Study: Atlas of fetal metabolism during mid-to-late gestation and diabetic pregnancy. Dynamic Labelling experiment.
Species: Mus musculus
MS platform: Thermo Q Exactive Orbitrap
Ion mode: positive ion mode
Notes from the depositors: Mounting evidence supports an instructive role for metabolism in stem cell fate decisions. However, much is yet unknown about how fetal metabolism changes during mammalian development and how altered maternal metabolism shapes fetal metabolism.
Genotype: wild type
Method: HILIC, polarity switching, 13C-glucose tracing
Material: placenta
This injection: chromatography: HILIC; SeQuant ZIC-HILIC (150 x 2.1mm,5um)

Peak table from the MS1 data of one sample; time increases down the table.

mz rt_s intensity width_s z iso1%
295.128 321 5.1e4 27 - -
158.045 321 4.3e4 20 - -
180.102 321 4.1e4 27 - -
257.124 321 4.0e4 30 - -
235.080 321 3.3e4 49 - -
190.107 321 3.1e4 40 - -
168.065 321 3.1e4 33 - -
74.024 321 2.8e4 20 - -
228.123 321 2.8e4 30 - -
245.076 321 2.0e4 20 - -
209.055 321 1.9e4 17 - -
322.186 321 1.9e4 20 - -
192.102 321 1.8e4 20 - -
279.158 321 1.6e4 36 - -
144.138 321 1.5e4 30 - -
150.026 321 1.5e4 30 - -
274.139 321 1.4e4 24 - -
197.053 321 1.2e4 20 - -
111.044 321 1.0e4 17 - -
143.106 321 9.2e3 13 - -
154.097 321 9.1e3 17 - -
292.128 321 8.1e3 14 - -
212.084 324 6.6e4 36 - -
175.071 324 3.2e4 23 - -
96.081 324 2.4e4 16 - -
110.060 324 1.1e4 33 - -
280.159 324 1.1e4 20 - -
100.040 324 7.6e3 36 - -
118.092 327 1.1e5 26 - -
227.113 327 6.9e4 33 1 15
118.093 327 5.1e4 20 - -
385.254 327 1.0e4 23 - -
81.045 330 1.1e5 20 - -
88.076 330 1.1e5 35 - -
84.081 330 8.2e4 20 - -
95.061 330 7.9e4 55 - -
198.123 330 7.7e4 23 - -
162.050 330 7.4e4 20 - -
213.094 330 7.2e4 37 - -
457.189 330 6.9e4 33 - -
172.116 330 6.9e4 46 - -
196.097 330 6.8e4 23 - -
174.038 330 6.1e4 17 - -
109.101 330 6.0e4 55 - -
383.216 330 5.5e4 52 - -
230.138 330 5.4e4 27 - -
216.098 330 4.6e4 20 - -
365.206 330 4.5e4 49 - -
121.032 330 4.4e4 23 - -
109.076 330 4.4e4 36 - -
217.154 330 4.2e4 20 - -
200.121 330 4.2e4 23 - -
202.180 330 4.0e4 49 - -
112.116 330 3.8e4 30 - -
313.175 330 3.8e4 37 - -
96.081 330 3.5e4 13 - -
445.137 330 3.4e4 27 - -
313.142 330 3.4e4 49 - -
205.100 330 3.3e4 26 - -
193.133 330 3.3e4 33 - -
435.207 330 3.1e4 33 - -
147.076 330 3.1e4 33 - -
304.175 330 3.1e4 23 - -
500.295 330 3.0e4 20 - -
353.206 330 2.9e4 49 - -
228.195 330 2.7e4 46 - -
356.217 330 2.6e4 17 - -
155.010 330 2.6e4 17 - -
171.089 330 2.5e4 26 - -
145.105 330 2.5e4 36 - -
419.314 330 2.4e4 49 - -
125.107 330 2.2e4 49 - -
154.134 330 2.2e4 23 - -
98.097 330 2.0e4 49 - -
196.063 330 1.8e4 17 - -
163.133 330 1.8e4 43 - -
153.054 330 1.8e4 29 - -
262.090 330 1.7e4 19 - -
122.096 330 1.7e4 43 - -
373.137 330 1.5e4 10 - -
209.068 330 1.4e4 33 - -
141.091 330 1.4e4 27 - -
422.182 330 1.4e4 17 - -
240.142 330 1.3e4 40 - -
234.185 330 1.3e4 30 - -
107.086 330 1.3e4 43 - -
137.132 330 1.3e4 27 - -
210.112 330 1.3e4 23 - -
159.113 330 1.3e4 33 - -
128.107 330 1.3e4 30 - -
121.966 330 1.3e4 23 - -
298.096 330 1.2e4 40 - -
340.029 330 1.2e4 13 - -
155.081 330 1.2e4 17 - -
187.126 330 1.1e4 40 - -
179.048 330 1.1e4 23 - -
220.133 330 1.1e4 36 - -
113.071 330 1.1e4 33 - -
174.076 330 1.0e4 27 - -
97.065 330 1.0e4 33 - -
282.083 330 9.5e3 13 - -
108.081 330 9.3e3 27 - -
244.117 330 9.2e3 27 - -
173.136 330 8.5e3 33 - -
174.058 330 8.3e3 23 - -
186.149 330 7.7e3 23 - -
260.196 334 8.0e4 23 - -
212.103 334 4.2e4 43 - -
177.087 334 3.3e4 29 - -
215.139 334 3.3e4 29 - -
147.047 334 3.1e4 17 - -
244.111 334 2.9e4 20 - -
170.117 334 2.8e4 46 - -
225.116 334 2.3e4 23 - -
378.132 334 2.2e4 36 - -
201.087 334 2.2e4 26 - -
247.128 334 2.0e4 36 - -
184.133 334 1.7e4 43 - -
125.071 334 1.6e4 36 - -
164.074 334 1.6e4 13 - -
199.069 334 1.4e4 23 - -
369.022 334 1.4e4 40 - -
246.090 334 1.3e4 19 - -
130.123 334 1.3e4 23 - -
227.102 334 1.1e4 30 - -
391.283 334 1.0e4 37 - -
281.112 334 1.0e4 20 - -
252.048 334 8.0e3 27 - -
153.091 334 6.7e3 23 - -
195.122 334 5.9e3 27 - -
117.068 337 8.7e4 13 - -
218.113 337 6.2e4 26 - -
243.133 337 2.6e4 32 - -
259.128 337 9.9e3 17 - -
462.145 337 6.9e3 17 - -
237.143 340 6.0e4 26 - -
86.097 340 4.5e4 22 - -
199.169 340 1.1e4 37 - -
116.077 344 7.7e4 16 - -
240.095 344 2.1e4 26 - -
498.279 344 2.0e4 19 - -
226.119 344 2.0e4 29 - -
246.095 344 1.1e4 13 - -
224.112 347 7.8e4 29 - -
160.034 347 7.0e4 19 - -
90.092 347 6.5e4 65 - -
230.132 347 4.9e4 29 - -
156.102 347 1.7e4 22 - -
200.103 347 1.4e4 26 - -
302.159 347 1.4e4 20 - -
434.037 347 1.0e4 36 - -
327.157 350 1.0e5 26 1 18
120.084 350 5.5e4 19 - -
322.054 350 5.3e4 16 - -
126.103 350 2.8e4 23 - -
168.076 350 1.3e4 43 - -
173.092 353 1.2e5 16 - -
116.083 353 4.3e4 13 - -
211.105 353 2.8e4 13 - -
116.171 353 2.0e4 19 - -
130.159 356 1.1e5 22 - -
152.070 356 1.1e5 16 - -
231.170 356 7.5e4 16 - -
118.065 356 7.0e4 16 - -
116.096 356 5.4e4 9 - -
128.070 356 4.3e4 16 - -
85.028 368 1.2e5 29 - -
247.128 383 1.1e5 12 - -
95.086 383 9.2e4 29 - -
385.128 386 6.5e4 9 - -
383.217 386 5.0e4 44 - -
163.060 388 1.1e5 10 - -
165.076 388 1.1e5 10 - -
192.123 388 1.0e5 13 - -
87.045 388 9.4e4 27 - -
472.239 388 9.4e4 16 - -
192.050 388 9.3e4 16 - -
276.144 388 9.3e4 13 - -
98.985 388 8.6e4 13 - -
181.033 388 8.5e4 10 - -
287.059 388 8.4e4 10 - -
180.087 388 8.0e4 13 - -
144.065 388 6.8e4 13 - -
111.044 388 6.3e4 13 - -
204.086 388 5.6e4 29 - -
155.106 388 5.3e4 35 - -
156.102 388 5.0e4 10 - -
172.133 392 6.8e4 38 - -
204.098 392 6.5e4 16 - -
270.119 392 5.9e4 16 - -
222.097 392 5.4e4 29 - -
112.116 392 3.0e4 23 - -
230.113 392 3.0e4 13 - -
112.116 392 2.6e4 32 - -
170.117 392 2.6e4 26 - -
118.065 392 2.4e4 32 - -
159.076 392 2.3e4 20 - -
166.086 392 1.9e4 20 - -
186.087 392 1.9e4 13 - -
99.056 392 1.3e4 29 - -
